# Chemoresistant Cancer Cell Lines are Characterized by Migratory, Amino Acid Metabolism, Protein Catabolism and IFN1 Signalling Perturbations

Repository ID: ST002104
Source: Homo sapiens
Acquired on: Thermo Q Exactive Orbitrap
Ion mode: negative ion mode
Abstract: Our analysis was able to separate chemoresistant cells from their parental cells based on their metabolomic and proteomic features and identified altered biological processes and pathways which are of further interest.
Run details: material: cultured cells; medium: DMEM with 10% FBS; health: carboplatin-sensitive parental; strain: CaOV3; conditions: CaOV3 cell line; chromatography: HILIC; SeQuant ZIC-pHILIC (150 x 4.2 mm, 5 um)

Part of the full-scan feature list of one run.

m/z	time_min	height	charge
266.803	15.45	2.9e7	-
560.590	15.45	7.0e6	-
125.001	15.47	2.2e7	-
146.983	15.47	1.1e7	1
126.998	15.47	7.6e6	1
203.009	15.47	7.4e6	-
562.587	15.47	6.3e6	1
132.030	15.48	8.4e6	1
210.842	15.51	3.6e7	-
212.839	15.51	1.7e7	-
208.845	15.54	2.8e7	-
212.887	15.54	1.7e7	1
216.881	15.54	5.7e6	-
275.124	15.66	6.0e6	1
192.876	15.68	1.4e7	-
308.793	15.68	7.4e6	-
334.842	15.68	6.7e6	-
250.834	15.69	2.4e7	-
248.837	15.69	1.7e7	-
190.879	15.69	1.2e7	-
252.831	15.69	1.1e7	-
96.970	15.73	8.5e7	1
256.850	15.73	1.3e7	-
258.847	15.73	1.2e7	-
128.035	15.74	2.6e7	1
198.892	15.74	1.6e7	-
200.889	15.74	1.1e7	-
118.951	15.74	1.0e7	-
181.966	15.74	9.7e6	-
240.881	15.74	6.6e6	-
145.050	15.76	2.9e8	1
147.030	15.76	3.3e7	1
170.833	15.76	1.9e7	1
168.836	15.76	1.2e7	-
238.884	15.76	1.0e7	-
140.933	15.76	8.6e6	-
112.985	15.76	7.0e6	-
158.944	15.76	6.3e6	-
174.828	15.76	5.7e6	-
304.856	15.76	5.6e6	-
134.865	15.77	7.1e7	-
132.868	15.77	6.1e7	-
136.863	15.77	2.6e7	-
180.926	15.77	2.4e7	-
246.898	15.77	1.7e7	1
286.890	15.77	9.8e6	-
182.923	15.77	7.4e6	-
352.861	15.77	6.3e6	-
129.055	15.77	6.2e6	-
117.019	15.79	5.4e7	1
400.867	15.80	1.2e7	-
140.978	15.80	5.5e6	-
228.931	15.82	3.8e7	1
188.939	15.82	3.6e7	1
294.903	15.82	1.8e7	-
334.896	15.82	1.3e7	1
272.921	15.82	5.5e6	-
166.957	15.83	1.7e7	-
184.968	15.83	1.6e7	1
269.964	15.83	1.1e7	1
206.949	15.83	1.1e7	-
164.000	15.83	7.8e6	-
335.935	15.83	7.6e6	1
124.007	15.85	1.1e8	1
122.967	15.85	1.8e7	-
100.985	15.86	2.7e7	-
162.960	15.86	2.6e7	1
129.016	15.86	6.8e6	-
90.028	15.86	5.5e6	-
104.035	15.88	4.5e7	1
229.971	15.88	6.2e6	-
125.900	15.89	1.4e7	-
190.018	15.94	2.4e7	-
123.902	15.94	2.1e7	-
144.975	15.94	1.6e7	-
112.040	15.95	1.5e7	1
89.024	15.98	1.8e8	-
201.149	15.98	4.7e7	-
255.232	16.03	5.7e6	-
202.153	16.03	5.6e6	-
178.815	16.15	7.1e6	-
158.944	16.26	8.7e6	-
216.928	16.29	1.0e7	-
118.951	16.29	5.6e6	-
306.076	16.29	5.3e6	1
96.969	16.32	5.9e7	-
194.946	16.32	1.3e7	-
145.014	16.39	1.0e8	1
308.098	16.39	3.4e7	1
101.024	16.39	9.8e6	1
214.832	16.45	7.2e6	-
225.795	16.48	1.3e7	1
130.087	16.48	1.2e7	-
212.834	16.48	6.2e6	-
223.798	16.50	2.2e7	-
221.800	16.50	1.4e7	-
116.071	16.50	6.1e6	-
89.024	16.55	8.7e7	-
115.003	16.68	3.5e7	1
133.014	16.70	5.7e8	1
170.970	16.71	5.6e6	-
565.047	16.77	1.9e7	1
603.002	16.77	5.9e6	1
220.887	16.86	6.1e6	-
307.151	16.89	8.0e6	1
335.157	16.92	6.6e6	1
89.024	16.94	6.1e7	-
221.060	16.98	8.9e6	1
116.959	17.11	3.9e7	-
285.072	17.20	8.3e6	1
304.086	17.20	8.1e6	1
378.994	17.20	7.9e6	1
95.985	17.20	7.6e6	-
341.039	17.21	1.7e7	1
151.038	17.21	1.3e7	-
303.083	17.24	6.2e7	-
96.969	17.24	7.5e6	-
260.905	17.26	8.6e6	-
89.024	17.27	4.9e7	-
179.056	17.29	2.9e7	1
154.915	17.33	8.3e6	-
139.975	17.36	1.5e7	-
198.905	17.38	1.8e7	-
305.068	17.39	2.1e7	2
298.861	17.39	9.7e6	-
398.817	17.39	6.8e6	-
611.143	17.41	2.4e7	1
649.099	17.41	1.2e7	1
95.985	17.41	7.1e6	-
687.055	17.44	6.6e6	-
436.773	17.54	7.8e6	-
89.024	17.58	4.0e7	-
336.817	17.59	1.2e7	-
238.859	17.59	7.9e6	-
160.949	17.61	4.6e7	1
236.861	17.61	3.6e7	-
95.985	17.62	7.5e6	-
96.969	18.01	5.8e6	-
89.024	18.23	4.1e7	1
96.969	18.58	5.9e6	-
191.019	18.78	1.8e8	1
96.960	18.78	3.4e7	-
203.834	18.79	1.5e7	-
312.730	18.79	6.5e6	-
205.832	18.81	1.7e7	1
134.916	18.84	1.3e7	-
194.927	18.87	7.8e7	-
96.960	18.87	6.6e7	1
232.883	18.87	8.3e6	-
196.923	18.87	6.6e6	-
173.009	18.93	4.7e7	1
129.019	18.93	1.1e7	1
232.763	18.94	5.6e6	-
294.764	19.16	8.5e6	-
292.767	19.16	5.3e6	-
579.026	19.70	1.4e7	1
191.019	20.16	2.2e7	1
302.051	20.21	3.8e7	1
320.061	20.22	3.0e8	1
641.130	20.22	3.1e7	1
159.527	20.22	2.9e7	2
216.051	20.22	7.8e6	1
240.051	20.24	6.8e6	1
145.098	21.74	8.4e7	1
173.104	22.89	5.9e7	1
170.833	26.99	5.5e6	-
303.765	27.05	6.0e6	1
94.980	27.06	3.2e7	-
96.969	27.06	1.1e7	-
114.936	27.08	2.9e7	1
96.969	27.11	1.4e7	-
306.076	27.11	9.8e6	1
166.054	27.23	1.3e7	-
199.170	27.31	2.0e7	1
203.868	27.31	1.4e7	1
294.799	27.31	5.3e6	-
89.024	27.32	7.9e6	-
89.024	27.40	6.7e6	-
514.330	27.41	1.3e7	1
283.264	27.41	8.2e6	-
225.160	27.44	4.3e7	1
513.328	27.46	4.2e7	-
451.328	27.51	3.7e7	1
255.232	27.51	3.5e7	1
677.495	27.51	1.6e7	1
739.496	27.52	2.9e7	1
227.201	27.57	4.7e7	1
89.024	27.57	6.7e6	-
487.305	27.60	1.2e7	-
89.024	27.69	5.6e6	-
89.024	27.72	6.0e6	-
89.024	27.93	5.6e6	-
89.024	28.16	5.6e6	-
96.969	28.19	5.8e6	-
96.935	28.45	5.7e6	-
96.935	28.54	6.9e6	-
89.024	28.58	5.3e6	-
207.830	28.61	8.5e6	-
96.935	28.61	7.7e6	-
114.901	28.86	3.2e7	-
